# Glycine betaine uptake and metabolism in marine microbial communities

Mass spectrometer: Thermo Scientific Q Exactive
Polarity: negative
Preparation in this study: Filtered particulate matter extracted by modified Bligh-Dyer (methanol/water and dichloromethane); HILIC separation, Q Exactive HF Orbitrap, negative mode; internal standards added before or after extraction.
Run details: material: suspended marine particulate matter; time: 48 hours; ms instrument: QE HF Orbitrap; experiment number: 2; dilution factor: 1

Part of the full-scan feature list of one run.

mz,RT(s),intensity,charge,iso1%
109.040,9,1.3e6,-,-
91.029,9,1.1e6,-,-
60.008,10,3.6e6,-,-
60.983,10,1.2e6,-,-
60.967,11,1.3e6,-,-
60.983,14,1.2e6,-,-
83.024,18,2.0e6,-,-
92.024,18,8.0e5,-,-
106.040,19,1.2e7,1,5
107.035,19,2.4e6,-,-
132.056,19,1.5e6,-,-
91.029,19,1.2e6,-,-
145.051,19,1.0e6,-,-
82.040,19,9.9e5,-,-
120.056,19,9.0e5,-,-
60.967,21,1.4e6,-,-
61.017,21,1.2e6,-,-
94.979,23,1.6e6,-,-
60.983,23,1.2e6,-,-
80.964,29,1.7e6,-,-
61.000,30,1.4e6,-,-
60.983,30,1.2e6,-,-
106.040,36,9.1e6,1,6
83.024,36,1.9e6,-,-
107.035,36,1.9e6,-,-
132.056,36,1.3e6,-,-
145.051,36,7.5e5,-,-
60.008,38,2.3e6,-,-
107.035,40,1.8e6,-,-
60.982,40,9.3e5,-,-
194.905,43,8.7e5,-,-
60.967,44,1.5e6,-,-
61.017,45,1.2e6,-,-
61.001,46,1.5e6,-,-
106.040,47,1.6e7,1,5
83.024,47,4.2e6,-,-
107.035,47,3.1e6,-,-
109.040,47,2.1e6,-,-
82.040,47,1.9e6,-,-
132.056,47,1.6e6,-,-
91.029,47,1.6e6,-,-
65.013,47,1.5e6,-,-
92.024,47,1.5e6,-,-
145.051,47,1.2e6,-,-
136.051,47,8.9e5,-,-
120.056,47,8.6e5,-,-
105.045,47,8.0e5,-,-
68.013,47,7.5e5,-,-
60.984,48,1.3e6,-,-
60.996,49,6.6e6,-,-
60.008,50,2.4e6,-,-
106.040,54,1.2e7,-,-
83.024,54,2.6e6,-,-
107.035,54,2.3e6,-,-
109.040,54,2.1e6,-,-
65.013,54,1.6e6,-,-
91.029,54,1.5e6,-,-
82.040,54,1.5e6,-,-
92.024,54,9.3e5,-,-
145.051,54,8.5e5,-,-
60.869,54,8.0e5,-,-
82.029,54,7.8e5,-,-
94.979,55,1.9e6,-,-
60.008,56,2.2e6,-,-
60.983,56,1.6e6,-,-
106.040,61,7.1e6,-,-
61.987,61,2.9e6,-,-
83.024,61,1.8e6,-,-
65.013,61,9.0e5,-,-
82.040,61,8.2e5,-,-
132.056,61,8.0e5,-,-
60.869,62,7.9e5,-,-
61.001,69,1.3e6,-,-
60.988,70,6.6e6,-,-
106.040,74,1.1e7,1,6
107.035,74,2.3e6,-,-
109.040,74,1.4e6,-,-
132.056,74,1.4e6,-,-
91.029,74,1.3e6,-,-
60.983,76,1.1e6,-,-
94.979,78,2.0e6,-,-
60.996,80,7.1e6,-,-
61.987,81,2.9e6,-,-
60.967,84,1.4e6,-,-
60.983,84,1.3e6,-,-
61.017,84,1.1e6,-,-
60.988,86,6.8e6,-,-
106.040,86,6.7e6,-,-
107.035,86,1.1e6,-,-
132.056,86,7.6e5,-,-
60.983,87,1.0e6,-,-
60.992,92,6.6e8,1,2
60.008,94,2.4e6,1,6
212.075,97,4.7e7,1,10
156.012,97,9.1e6,1,7
60.983,97,1.3e6,-,-
106.040,98,3.2e6,-,-
61.987,100,2.8e6,-,-
265.148,100,9.6e5,-,-
61.001,101,1.2e6,-,-
